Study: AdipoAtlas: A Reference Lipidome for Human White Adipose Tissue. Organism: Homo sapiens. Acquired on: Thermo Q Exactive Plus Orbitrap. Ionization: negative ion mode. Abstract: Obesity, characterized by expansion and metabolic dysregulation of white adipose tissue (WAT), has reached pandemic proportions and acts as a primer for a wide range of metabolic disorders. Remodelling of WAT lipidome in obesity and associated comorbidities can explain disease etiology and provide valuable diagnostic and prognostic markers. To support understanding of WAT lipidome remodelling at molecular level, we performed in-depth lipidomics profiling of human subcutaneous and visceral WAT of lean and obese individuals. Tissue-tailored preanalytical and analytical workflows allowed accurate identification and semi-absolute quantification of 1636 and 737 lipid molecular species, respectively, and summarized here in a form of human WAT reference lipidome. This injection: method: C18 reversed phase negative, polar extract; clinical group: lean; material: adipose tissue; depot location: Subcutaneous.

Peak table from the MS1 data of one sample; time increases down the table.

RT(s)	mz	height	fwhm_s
613	621.186	7.8e4	15
613	480.198	7.7e4	14
613	478.350	6.5e4	7
613	503.367	6.2e4	9
613	328.257	5.7e4	9
613	311.169	4.5e4	6
614	158.978	7.8e5	18
614	463.217	2.1e5	13
614	146.961	2.0e5	776
614	445.373	1.5e5	8
614	683.156	1.4e5	7
614	415.228	1.3e5	13
614	101.934	1.3e5	24
614	293.176	1.2e5	23
614	558.359	1.0e5	11
614	599.191	9.0e4	16
614	531.204	8.8e4	15
614	548.185	6.3e4	15
614	715.444	5.9e4	11
614	541.165	5.8e4	8
614	429.179	5.7e4	13
614	514.391	4.3e4	8
614	117.919	4.3e4	25
614	987.393	4.0e4	9
614	116.928	6.1e5	9
614	434.341	1.2e5	8
614	159.887	5.0e4	15
614	226.918	5.0e4	10
615	164.947	1.1e5	92
615	443.223	9.4e4	17
615	299.259	6.9e4	16
615	488.422	5.5e4	5
615	651.478	4.3e4	9
615	679.473	4.0e4	8
615	115.921	1.1e6	38
615	444.369	5.2e5	9
615	160.935	3.2e5	9
615	159.939	8.7e4	21
615	689.173	4.9e4	18
615	391.174	4.9e4	11
615	436.338	4.2e4	8
616	361.232	4.9e4	9
616	783.432	4.8e4	10
616	553.199	9.6e4	15
617	559.295	1.1e5	8
618	180.912	4.6e4	54
618	513.254	4.6e4	20
618	440.374	9.6e4	8
620	410.177	8.9e4	11
621	497.308	1.1e5	10
624	751.143	5.9e4	15
624	498.311	4.2e4	8
628	307.276	4.5e4	11
631	481.282	6.1e4	9
634	166.924	9.8e4	120
636	307.264	5.2e4	16
637	316.948	1.1e6	13
640	505.333	9.2e4	14
645	407.317	4.6e4	13
646	466.308	2.1e5	10
646	601.280	5.1e4	8
646	451.343	1.2e5	20
647	465.304	6.9e5	10
648	425.306	9.4e4	11
648	533.292	1.2e5	10
650	439.322	4.1e4	11
651	192.929	4.6e4	113
652	158.978	6.3e5	28
652	383.317	1.1e5	10
652	460.330	7.7e4	10
652	259.934	6.5e4	108
652	148.950	6.4e4	109
653	495.315	4.5e4	9
654	459.327	2.2e5	10
654	169.834	4.6e4	26
656	216.937	7.7e4	92
657	316.948	1.1e6	13
657	134.865	1.1e6	4
657	310.931	8.5e5	31
657	170.833	6.3e4	82
657	167.837	5.3e4	81
658	215.868	4.8e4	82
658	206.973	4.3e5	92
660	173.926	5.8e4	105
661	493.354	9.7e4	10
661	239.949	4.4e4	75
662	158.978	6.5e5	7
662	372.901	1.6e5	105
662	226.963	7.8e4	95
663	545.226	9.1e4	10
663	376.904	7.4e4	108
664	304.914	2.5e5	108
664	228.903	5.3e4	86
664	243.953	4.2e4	60
666	158.978	6.7e5	8
668	134.865	1.1e6	4
669	191.946	1.2e5	115
670	234.912	5.6e4	110
671	154.919	5.4e4	118
671	502.412	1.2e5	10
672	492.383	4.2e4	9
673	625.384	1.0e5	9
675	443.248	5.2e4	10
679	358.861	4.0e4	36
680	374.907	2.1e5	107
680	146.966	1.3e5	88
680	560.886	6.4e4	100
680	447.909	5.8e4	91
680	295.954	4.1e4	97
681	236.759	4.7e4	61
681	404.882	4.1e4	95
682	300.902	1.8e5	109
682	640.839	6.6e4	92
682	364.878	4.4e4	104
683	308.916	1.2e5	108
683	235.926	8.4e4	109
683	531.883	4.1e4	94
683	197.963	7.2e4	108
683	480.323	4.7e4	9
683	566.834	4.7e4	86
684	436.877	1.5e5	104
684	379.922	8.0e4	106
684	296.890	7.6e4	108
685	134.865	1.2e6	16
685	362.941	3.9e5	105
685	479.320	1.2e5	11
685	509.331	8.2e4	8
685	327.921	5.4e4	104
685	462.880	8.1e4	106
686	134.865	1.1e6	7
687	574.849	4.5e4	31
687	234.761	1.4e5	60
687	160.976	1.1e5	628
689	370.887	8.1e4	105
689	296.951	5.6e4	106
689	230.766	1.6e5	85
689	364.938	6.4e4	104
689	430.860	4.3e4	71
689	356.888	4.2e4	108
690	302.899	5.9e4	108
690	354.909	4.2e4	79
691	708.826	4.4e4	41
691	333.938	9.1e4	106
692	134.865	1.1e6	8
692	298.887	5.7e4	105
694	232.764	1.9e5	63
694	232.915	1.7e5	111
694	352.912	8.4e4	102
694	438.874	5.6e4	93
694	225.897	4.5e4	84
696	227.967	7.3e4	106
696	516.253	4.1e4	9
697	356.924	6.6e4	106
698	119.947	9.9e4	113
698	513.254	9.2e5	10
698	294.953	3.3e5	106
698	510.881	1.4e5	104
698	265.951	6.5e4	106
698	396.891	6.1e4	105
698	666.842	5.4e4	84
698	312.876	5.4e4	113
698	512.878	4.5e4	92
698	521.914	4.0e4	83
700	310.931	8.9e5	44
700	284.925	5.4e4	105
700	363.942	5.0e4	84
700	328.904	4.6e4	108
701	306.919	3.6e5	109
701	316.887	1.1e5	258
702	444.891	6.1e4	105
702	256.955	7.7e4	84
702	401.925	6.7e4	105
703	572.852	1.1e5	94
703	498.847	4.7e4	90
703	368.890	2.4e5	106
705	442.894	1.7e5	106
705	378.918	1.0e6	106
705	310.931	9.0e5	19
705	440.889	2.5e5	104
706	514.893	5.0e5	104
706	508.876	2.2e5	103
706	504.865	1.4e5	103
706	530.867	9.6e4	103
706	505.333	5.3e4	8
706	144.895	4.4e4	88
707	333.898	4.5e4	53
707	734.829	4.0e4	43
708	515.897	5.6e4	86
709	644.851	1.2e5	90
709	628.874	5.4e4	51
709	541.392	5.3e4	9
710	555.264	5.0e5	9
710	472.418	1.3e5	5
710	384.875	1.1e5	110
710	472.382	1.1e5	5
710	424.912	8.7e4	104
710	712.839	7.9e4	56
710	598.855	7.5e4	91
710	588.837	6.5e4	101
710	178.949	9.3e4	841
